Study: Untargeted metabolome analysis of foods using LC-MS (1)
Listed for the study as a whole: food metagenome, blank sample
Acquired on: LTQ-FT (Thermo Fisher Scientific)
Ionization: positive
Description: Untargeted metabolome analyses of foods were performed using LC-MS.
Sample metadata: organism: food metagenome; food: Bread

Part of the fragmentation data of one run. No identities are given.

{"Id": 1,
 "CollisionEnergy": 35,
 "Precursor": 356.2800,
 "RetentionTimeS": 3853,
 "ms2": [[338.2875,100],[320.3370,70],[268.2958,18],[252.2229,4],[314.9440,3],[307.0375,2],[269.8653,2],[339.1216,2],[135.0902,2],[131.0027,2],[264.2322,2],[259.1783,2],[244.2234,1],[241.2002,1]]}

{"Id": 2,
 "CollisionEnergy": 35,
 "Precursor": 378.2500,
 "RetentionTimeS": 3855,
 "ms2": [[360.3152,100],[361.1425,65],[289.9640,45],[343.0231,26],[359.6679,25],[136.9057,19],[329.2703,18],[342.2242,17],[315.0078,15],[287.9929,15],[216.9696,12],[221.0506,12],[265.0850,10],[169.1142,9]]}

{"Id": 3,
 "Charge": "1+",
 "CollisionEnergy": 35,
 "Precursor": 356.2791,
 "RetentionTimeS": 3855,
 "ms2": [[338.2911,100],[320.3301,68],[268.2253,9],[314.9518,4],[259.2510,4],[339.2280,3],[321.1723,2],[252.2097,2],[282.0858,2],[307.0220,2],[289.1937,2],[293.0452,2],[206.8313,2],[325.1525,2]]}

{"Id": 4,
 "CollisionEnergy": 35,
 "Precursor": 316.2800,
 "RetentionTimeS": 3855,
 "ms2": [[298.2780,100],[299.1529,13],[252.1576,8],[123.1319,5],[203.2329,4],[267.2063,3],[301.9364,2],[165.0109,2]]}

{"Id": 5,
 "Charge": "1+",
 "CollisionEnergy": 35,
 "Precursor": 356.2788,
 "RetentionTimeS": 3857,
 "ms2": [[338.2481,100],[320.3046,97],[268.1727,9],[307.1890,6],[337.1943,5],[259.1236,4],[314.0459,4],[270.2369,4],[339.1419,4],[314.8976,3],[264.2411,3],[310.2820,2],[325.1194,2],[252.2809,2]]}

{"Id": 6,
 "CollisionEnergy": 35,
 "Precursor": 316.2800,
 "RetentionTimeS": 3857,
 "ms2": [[298.2648,100],[280.3044,27],[299.2640,4],[267.1447,3],[295.0997,3],[270.8433,2],[140.9869,2],[281.1382,2],[302.2793,2],[137.0996,1],[255.2480,1],[91.0215,1]]}

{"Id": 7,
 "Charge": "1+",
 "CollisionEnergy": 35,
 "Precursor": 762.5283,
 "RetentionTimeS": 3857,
 "ms2": [[234.2530,100],[577.6796,82]]}

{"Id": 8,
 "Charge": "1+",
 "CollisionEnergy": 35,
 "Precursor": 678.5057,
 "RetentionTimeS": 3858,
 "ms2": [[661.4901,100],[618.2132,63],[450.5200,40],[283.0737,40],[633.1073,38],[476.2660,38],[643.5693,32],[269.7659,32],[309.2078,27],[273.1491,25],[495.3496,23],[559.2044,23],[469.5068,13]]}

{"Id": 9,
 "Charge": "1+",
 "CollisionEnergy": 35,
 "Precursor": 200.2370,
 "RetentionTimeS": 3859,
 "ms2": [[70.9398,100],[182.0641,90],[84.8685,39],[158.8380,31],[154.1183,15],[154.9618,14],[191.0565,11],[128.1582,8],[97.9116,7],[151.9664,6],[85.9139,6],[146.9550,6],[157.8007,4]]}

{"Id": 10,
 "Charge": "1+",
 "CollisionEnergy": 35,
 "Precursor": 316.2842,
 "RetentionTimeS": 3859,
 "ms2": [[298.2411,100],[280.2597,31],[299.1371,7],[263.2167,3],[285.1867,3],[268.3139,3],[302.2021,2],[245.1312,2],[267.2347,2],[262.3020,2],[137.1115,2],[135.0683,1]]}

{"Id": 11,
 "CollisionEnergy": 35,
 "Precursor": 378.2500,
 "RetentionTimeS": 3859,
 "ms2": [[290.1573,100],[361.0021,100],[360.1766,73],[329.2173,69],[343.3515,45],[277.3194,37],[289.0624,35],[314.7557,25],[153.0909,25],[274.8457,23],[370.2571,22],[350.1958,17],[302.3123,17],[359.4116,17]]}

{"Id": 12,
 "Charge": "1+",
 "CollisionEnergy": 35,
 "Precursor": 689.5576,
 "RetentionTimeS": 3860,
 "ms2": [[671.4046,100],[518.4734,22],[573.5402,18],[528.2570,14],[653.8768,14],[545.1169,14],[593.0749,9],[363.2949,8]]}

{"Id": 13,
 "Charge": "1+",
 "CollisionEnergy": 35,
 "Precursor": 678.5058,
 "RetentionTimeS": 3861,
 "ms2": [[661.7899,100],[434.4124,77],[600.1949,64],[643.6396,64],[618.3907,41],[325.1313,32],[468.5040,26],[551.7495,25],[367.4160,25],[313.0204,23],[495.1213,18],[663.7088,15],[329.3472,13]]}

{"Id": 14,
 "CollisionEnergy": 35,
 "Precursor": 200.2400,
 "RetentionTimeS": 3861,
 "ms2": [[182.0514,100],[84.9183,81],[70.9172,78],[158.8801,62],[154.1684,36],[182.9970,26],[191.1204,20],[126.0020,12],[112.9931,12],[97.9938,11],[172.0510,7],[158.0043,7],[111.0372,6],[140.0038,5]]}

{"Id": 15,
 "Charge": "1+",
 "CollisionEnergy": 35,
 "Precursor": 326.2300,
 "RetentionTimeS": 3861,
 "ms2": [[308.2792,100],[280.2620,27],[262.1577,13],[270.3247,12],[269.2581,9],[132.0585,8],[290.0676,6],[156.0208,3],[214.9687,3],[229.1760,2],[150.9550,2],[173.8662,2],[291.1538,1],[128.0534,1]]}

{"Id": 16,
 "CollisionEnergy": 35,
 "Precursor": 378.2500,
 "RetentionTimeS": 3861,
 "ms2": [[342.7943,100],[360.3638,83],[359.4442,45],[193.0509,26],[290.1172,24],[276.1993,19],[217.0143,17],[361.3210,16],[300.3128,16],[265.2432,16],[325.0320,15],[163.1537,15],[201.1448,15],[137.0833,12]]}

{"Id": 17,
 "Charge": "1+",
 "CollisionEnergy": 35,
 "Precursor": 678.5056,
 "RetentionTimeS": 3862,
 "ms2": [[577.4207,100],[468.3648,81],[669.7201,68],[658.6414,60],[660.5941,59],[595.5198,51],[450.5107,49],[588.9611,46],[474.4713,37],[401.1671,36],[440.5195,35],[541.9404,35],[271.2677,33],[659.6807,32]]}

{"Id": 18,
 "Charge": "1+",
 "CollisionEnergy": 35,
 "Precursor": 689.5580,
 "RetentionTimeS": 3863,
 "ms2": [[622.6580,100],[671.2310,89],[671.8774,59],[668.8609,36],[518.2573,33],[316.3726,29],[635.5394,26],[347.0947,24],[512.3159,23],[668.1133,23],[571.0836,21],[329.2607,20],[612.4379,19],[629.2929,19]]}

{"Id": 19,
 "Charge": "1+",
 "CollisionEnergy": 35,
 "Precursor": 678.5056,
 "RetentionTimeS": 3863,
 "ms2": [[508.4401,100],[535.6058,79],[661.3066,79],[660.2438,63],[593.5253,52],[655.4164,52],[249.1895,48],[367.3785,48],[662.5485,47],[647.5153,46],[642.2361,42],[435.3058,37],[523.3237,23],[317.8394,21]]}

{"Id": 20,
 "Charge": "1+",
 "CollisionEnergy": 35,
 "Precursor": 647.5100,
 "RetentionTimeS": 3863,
 "ms2": [[629.4434,100],[603.6724,85],[184.0616,76],[602.5255,43],[630.1684,32],[601.3487,30],[611.9125,29],[604.8165,24],[619.2201,24],[369.1432,22],[557.6600,21],[575.4369,19],[624.4080,18],[527.6048,17]]}

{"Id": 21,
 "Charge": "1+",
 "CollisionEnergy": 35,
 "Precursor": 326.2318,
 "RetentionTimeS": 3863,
 "ms2": [[308.1848,100],[280.2822,34],[262.1810,11],[270.0980,8],[132.0626,8],[269.1575,5],[155.9118,5],[215.0562,3],[290.1171,3],[228.1315,2],[278.3471,2],[232.9010,1],[177.1371,1],[152.8694,1]]}

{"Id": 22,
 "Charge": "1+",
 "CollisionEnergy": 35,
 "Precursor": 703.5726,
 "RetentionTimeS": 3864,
 "ms2": [[685.5425,100],[686.3866,58],[626.4531,11],[688.7668,10],[687.3845,7],[566.8837,5],[627.3854,5],[557.2771,4],[386.4188,4],[676.5316,4],[316.3286,4],[614.9995,4],[680.4164,3],[549.6850,2]]}

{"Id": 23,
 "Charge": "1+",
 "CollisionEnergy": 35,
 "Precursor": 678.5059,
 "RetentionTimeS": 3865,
 "ms2": [[316.3102,100],[659.8152,87],[450.2479,43],[439.1944,40],[537.5976,33],[494.7411,32],[422.4178,29],[660.5895,28],[580.2228,26],[621.9417,22],[431.2398,21],[642.6193,18],[657.9620,16],[556.7265,12]]}

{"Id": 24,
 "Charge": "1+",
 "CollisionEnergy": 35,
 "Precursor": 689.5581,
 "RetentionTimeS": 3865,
 "ms2": [[671.5469,100],[664.6129,52],[612.2505,28],[599.4331,26],[627.0310,23],[585.6430,21],[653.1899,19],[643.0439,19],[616.3691,19],[586.7542,19],[509.1281,19],[617.5244,18],[551.6232,12],[323.2299,12]]}

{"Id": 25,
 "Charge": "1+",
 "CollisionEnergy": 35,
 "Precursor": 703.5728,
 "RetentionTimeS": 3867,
 "ms2": [[685.4188,100],[686.5733,47],[673.2984,5],[239.8862,4],[364.3756,4],[470.7339,4],[557.6069,4],[568.4435,3],[548.6290,3],[520.7518,3],[649.1716,2],[577.6522,2],[672.6060,2],[626.2300,2]]}

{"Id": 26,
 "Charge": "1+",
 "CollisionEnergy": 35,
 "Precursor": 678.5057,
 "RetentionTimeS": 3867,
 "ms2": [[660.3937,100],[629.8936,53],[596.1161,45],[460.5350,44],[384.3604,36],[639.5566,35],[493.1559,34],[316.1982,31],[622.3467,25],[468.4638,25],[527.3033,23],[545.3123,22],[550.4345,20],[659.6407,18]]}

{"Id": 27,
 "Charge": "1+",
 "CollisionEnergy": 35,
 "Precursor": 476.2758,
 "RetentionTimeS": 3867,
 "ms2": [[458.2159,100],[335.3244,61],[415.1906,49],[261.1336,7],[317.3207,5],[433.2419,2],[441.1393,2],[467.8209,2],[147.0080,1],[241.0078,1],[304.3751,1],[347.4070,1],[459.3956,1],[429.8990,1]]}

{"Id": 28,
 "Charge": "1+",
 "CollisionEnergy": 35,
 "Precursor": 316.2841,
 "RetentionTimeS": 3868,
 "ms2": [[299.3022,100],[281.2927,56],[264.3289,5],[302.0765,4],[263.2836,4],[269.3327,2],[240.1744,1],[288.1188,1],[156.1327,1]]}

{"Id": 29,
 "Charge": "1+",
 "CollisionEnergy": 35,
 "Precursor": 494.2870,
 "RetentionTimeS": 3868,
 "ms2": [[476.4845,100],[475.8648,37],[347.0692,25],[444.5038,22],[353.4056,17],[344.9222,15],[405.1747,14],[245.0957,14],[237.1871,11],[434.0794,10],[427.6706,9],[391.4675,7],[478.3387,7],[403.2867,7]]}

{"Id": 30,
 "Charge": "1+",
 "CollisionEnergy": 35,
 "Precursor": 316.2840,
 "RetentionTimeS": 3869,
 "ms2": [[299.2332,100],[281.2438,65],[240.2838,3],[234.0492,2],[222.1169,2],[269.2551,1],[246.2509,1]]}

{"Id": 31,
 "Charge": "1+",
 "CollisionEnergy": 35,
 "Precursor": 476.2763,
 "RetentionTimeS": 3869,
 "ms2": [[458.2177,100],[335.3793,75],[415.2644,47],[243.2619,9],[433.1033,6],[317.2579,4],[459.0665,4],[319.2837,2],[307.2906,2],[215.9341,1],[198.0504,1],[333.1499,1],[304.1196,1],[345.2821,1]]}

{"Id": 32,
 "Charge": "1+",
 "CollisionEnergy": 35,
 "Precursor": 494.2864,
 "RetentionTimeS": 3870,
 "ms2": [[476.1916,100],[445.5225,44],[311.3782,35],[282.7712,26],[450.2989,23],[461.9976,21],[477.7184,21],[266.0699,20],[417.4077,18],[299.0544,16],[448.4071,15],[183.0894,14],[327.4034,13],[430.9291,13]]}

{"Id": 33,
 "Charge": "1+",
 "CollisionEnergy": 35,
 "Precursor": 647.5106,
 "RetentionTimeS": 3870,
 "ms2": [[629.2216,100],[603.6891,86],[184.1331,68],[609.2225,38],[406.3806,26],[604.6735,21],[630.5762,19],[482.5913,16],[454.3616,15],[587.4250,15],[351.2239,12],[419.0242,12],[557.4561,12],[588.3237,11]]}

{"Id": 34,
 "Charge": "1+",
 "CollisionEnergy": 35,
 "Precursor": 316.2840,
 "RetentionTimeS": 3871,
 "ms2": [[299.3067,100],[281.3407,65],[234.2747,3],[269.1182,3],[264.2706,2],[199.1701,2],[252.2040,2],[240.1617,2],[125.0048,1]]}

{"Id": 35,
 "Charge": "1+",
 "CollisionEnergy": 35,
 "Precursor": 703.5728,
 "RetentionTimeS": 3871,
 "ms2": [[687.5481,100],[686.6295,79],[691.3513,33],[654.5751,20],[567.3511,16],[647.0701,15],[369.3415,13],[669.9661,13],[667.3237,10],[564.4620,10],[521.4016,9],[573.5507,6],[661.5870,5],[627.5186,5]]}

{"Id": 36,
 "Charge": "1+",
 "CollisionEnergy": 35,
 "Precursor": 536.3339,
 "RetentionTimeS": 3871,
 "ms2": [[518.3630,100],[184.0187,11],[369.3559,3],[352.8653,2],[188.9872,2],[419.4285,2]]}

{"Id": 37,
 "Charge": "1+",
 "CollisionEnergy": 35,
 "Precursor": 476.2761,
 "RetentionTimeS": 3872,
 "ms2": [[458.1925,100],[335.2863,52],[415.2448,36],[261.2367,7],[243.2119,6],[459.1954,5],[304.2885,4],[317.3357,2],[358.9847,2],[433.2323,1],[447.8055,1],[352.9122,1],[429.3759,1],[197.8043,1]]}

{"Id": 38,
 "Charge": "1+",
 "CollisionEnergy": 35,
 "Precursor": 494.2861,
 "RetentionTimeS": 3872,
 "ms2": [[475.9548,100],[445.1564,49],[477.4995,46],[476.6822,43],[364.7556,30],[441.1562,29],[458.6663,29],[466.2738,27],[450.4185,23],[405.4813,22],[325.1169,20],[373.3074,16],[432.5192,16],[437.0762,15]]}

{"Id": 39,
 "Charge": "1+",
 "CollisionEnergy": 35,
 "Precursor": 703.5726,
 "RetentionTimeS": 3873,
 "ms2": [[686.5167,100],[680.9454,31],[688.7412,30],[357.0979,27],[407.0074,23],[316.8146,20],[628.4139,19],[661.6647,18],[687.6223,16],[298.7238,13],[642.2864,9],[589.4545,9]]}

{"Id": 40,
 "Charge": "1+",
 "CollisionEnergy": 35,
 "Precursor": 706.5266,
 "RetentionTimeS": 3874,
 "ms2": [[687.4348,100],[472.3209,68],[646.5001,62],[629.9792,59],[545.0533,51],[659.9305,50],[565.6973,47],[670.5045,25],[533.1719,21],[565.0469,18],[624.6030,13],[520.8027,11],[690.5381,10],[450.2106,9]]}

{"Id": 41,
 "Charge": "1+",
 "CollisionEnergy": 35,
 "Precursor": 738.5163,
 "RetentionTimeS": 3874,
 "ms2": [[316.2764,100],[720.5312,42],[537.4344,21],[471.3336,18],[510.2374,18],[553.5316,16],[435.4695,14],[552.5574,13],[488.3945,10],[290.2179,10],[402.4232,8],[318.7574,8],[333.2115,7]]}

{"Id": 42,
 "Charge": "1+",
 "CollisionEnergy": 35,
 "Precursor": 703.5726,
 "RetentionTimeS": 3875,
 "ms2": [[685.5613,100],[575.0303,7],[626.6768,7],[333.3137,6],[415.4491,5],[562.8572,4],[493.0020,4],[554.8647,3],[514.2165,2]]}

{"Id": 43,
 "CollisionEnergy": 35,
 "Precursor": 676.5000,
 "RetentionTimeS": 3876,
 "ms2": [[316.2568,100],[658.6220,40],[525.7221,16],[535.3867,15],[657.4437,14],[415.4071,11],[630.0583,11],[617.9175,8],[666.7448,8],[406.3024,7],[469.2802,6],[459.4127,6],[487.3460,5],[420.4707,4]]}

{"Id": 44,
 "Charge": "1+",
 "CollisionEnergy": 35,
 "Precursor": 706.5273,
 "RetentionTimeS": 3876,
 "ms2": [[316.3728,100],[687.7950,74],[697.1708,50],[525.2587,39],[565.5762,25],[612.4217,20],[688.4909,19],[616.1261,17],[670.5146,17],[453.1096,16],[491.3438,15],[590.6888,13],[376.3429,13],[391.1669,10]]}

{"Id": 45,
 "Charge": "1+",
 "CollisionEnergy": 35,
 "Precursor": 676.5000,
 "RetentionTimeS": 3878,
 "ms2": [[316.3845,100],[658.4686,27],[446.9532,11],[488.4519,11],[630.3236,10],[419.4845,9],[641.0596,9],[621.0964,8],[429.4425,7],[622.6686,7],[657.4301,6],[295.1028,6],[566.6830,6],[640.3042,6]]}

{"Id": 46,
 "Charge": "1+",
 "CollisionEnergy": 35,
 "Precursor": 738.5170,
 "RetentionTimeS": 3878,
 "ms2": [[643.1340,100],[719.9377,68],[564.4583,67],[541.1085,58],[728.8319,45],[699.7581,41],[225.2542,37],[614.1422,32],[357.2571,31],[720.5527,21],[414.0728,17],[280.3098,10]]}

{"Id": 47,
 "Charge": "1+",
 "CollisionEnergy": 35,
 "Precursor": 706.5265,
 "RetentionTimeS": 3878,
 "ms2": [[316.3172,100],[687.6757,91],[670.6028,86],[629.2319,34],[688.4875,32],[610.3675,31],[668.7109,30],[676.4168,26],[669.7677,21],[537.5507,18],[251.0237,18],[521.6284,17],[689.5999,16],[645.3405,14]]}

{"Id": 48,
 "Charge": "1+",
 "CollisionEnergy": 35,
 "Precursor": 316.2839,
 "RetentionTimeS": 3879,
 "ms2": [[298.2670,100],[280.3096,64],[262.2411,4],[263.2988,3],[245.2543,2],[239.1137,2],[233.2444,2],[268.2919,2],[237.2345,1],[137.0955,1]]}

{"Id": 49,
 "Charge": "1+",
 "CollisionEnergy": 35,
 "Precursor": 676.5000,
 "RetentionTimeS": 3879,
 "ms2": [[355.3815,100],[573.4698,95],[340.4103,54],[514.3857,51],[430.2950,45],[603.9805,44],[674.7888,39],[639.8525,37],[460.2667,23],[598.9683,21],[454.2056,12]]}

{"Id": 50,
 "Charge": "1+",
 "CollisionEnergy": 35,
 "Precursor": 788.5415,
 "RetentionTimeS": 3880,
 "ms2": [[604.6363,100],[603.5607,36],[656.7866,6],[771.4147,6],[301.2826,6],[597.4062,4],[627.3840,3],[602.5777,3],[742.9037,3],[383.2649,3],[516.2852,2],[609.0634,2],[608.4069,1],[519.2750,1]]}

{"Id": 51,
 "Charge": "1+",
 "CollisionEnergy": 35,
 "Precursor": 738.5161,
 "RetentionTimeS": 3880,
 "ms2": [[316.3575,100],[601.3162,69],[720.6204,33],[706.4178,21],[530.8430,20],[703.4413,19],[667.5153,15],[648.1427,12],[695.8054,10],[409.4225,9],[289.1948,8],[633.3119,6]]}

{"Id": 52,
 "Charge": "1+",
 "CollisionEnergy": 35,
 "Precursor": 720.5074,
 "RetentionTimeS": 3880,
 "ms2": [[701.8525,100],[613.4103,72],[578.6021,69],[691.0262,62],[675.9753,49],[420.2484,44],[298.3506,40],[342.9705,39],[519.2382,36],[660.0214,35],[317.3357,31],[579.6569,29],[649.2081,28],[663.0782,27]]}

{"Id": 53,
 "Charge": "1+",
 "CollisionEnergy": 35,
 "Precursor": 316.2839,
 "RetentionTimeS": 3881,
 "ms2": [[298.2785,100],[280.2617,64],[262.2299,5],[245.2506,4],[239.1262,3],[268.2621,2],[251.2361,2],[221.2353,2],[242.2763,1],[121.1455,1],[119.0071,1],[161.0119,1]]}

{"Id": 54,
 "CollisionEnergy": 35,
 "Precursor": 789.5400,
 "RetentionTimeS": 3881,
 "ms2": [[604.4854,100],[603.6541,22],[771.4035,17],[739.2102,11],[387.7103,5],[605.1291,5],[666.6873,4],[753.3719,4],[712.3514,4],[752.7342,3],[627.3972,2],[385.3447,2],[606.4034,2],[731.1589,2]]}

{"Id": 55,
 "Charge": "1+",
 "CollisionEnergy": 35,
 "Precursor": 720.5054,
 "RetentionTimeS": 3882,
 "ms2": [[316.2062,100],[562.3018,48],[499.7005,36],[702.4368,35],[317.0555,27],[616.2953,17],[579.6539,15],[604.0130,14],[474.1171,8]]}

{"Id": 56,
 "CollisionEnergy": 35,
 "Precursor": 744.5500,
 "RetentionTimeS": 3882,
 "ms2": [[603.5872,100],[679.5650,12],[646.0715,4],[725.4534,4],[459.5050,3],[564.1119,3],[569.2526,3],[385.3049,3],[319.1238,2],[727.2558,2],[572.0511,2],[670.0707,1],[708.7829,1],[316.6570,1]]}

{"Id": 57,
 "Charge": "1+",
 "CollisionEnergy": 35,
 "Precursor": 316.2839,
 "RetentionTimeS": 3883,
 "ms2": [[298.2763,100],[280.2541,63],[263.2958,3],[245.2538,3],[239.1792,2],[251.2219,2],[221.0477,1],[219.2497,1]]}

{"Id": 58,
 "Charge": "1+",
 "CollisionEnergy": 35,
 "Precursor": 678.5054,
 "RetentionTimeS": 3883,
 "ms2": [[661.9493,100],[515.1323,69],[643.0415,51],[660.7216,42],[652.5618,41],[518.5253,37],[623.3943,31],[538.6583,31],[236.1680,27],[355.3585,23],[273.0076,23],[507.3861,19],[369.4142,18],[496.2264,14]]}

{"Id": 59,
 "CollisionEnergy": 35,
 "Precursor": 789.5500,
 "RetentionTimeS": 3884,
 "ms2": [[604.8354,100],[604.2004,48],[266.0891,19],[656.6486,19],[751.0896,18],[346.0389,13],[578.4416,13],[602.4449,5],[447.4153,5],[597.0136,4]]}

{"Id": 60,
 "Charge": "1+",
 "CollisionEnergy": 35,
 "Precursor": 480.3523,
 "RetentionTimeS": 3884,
 "ms2": [[462.3963,100],[444.3727,12],[342.3538,2],[339.4036,2],[206.2506,1],[458.3272,1]]}
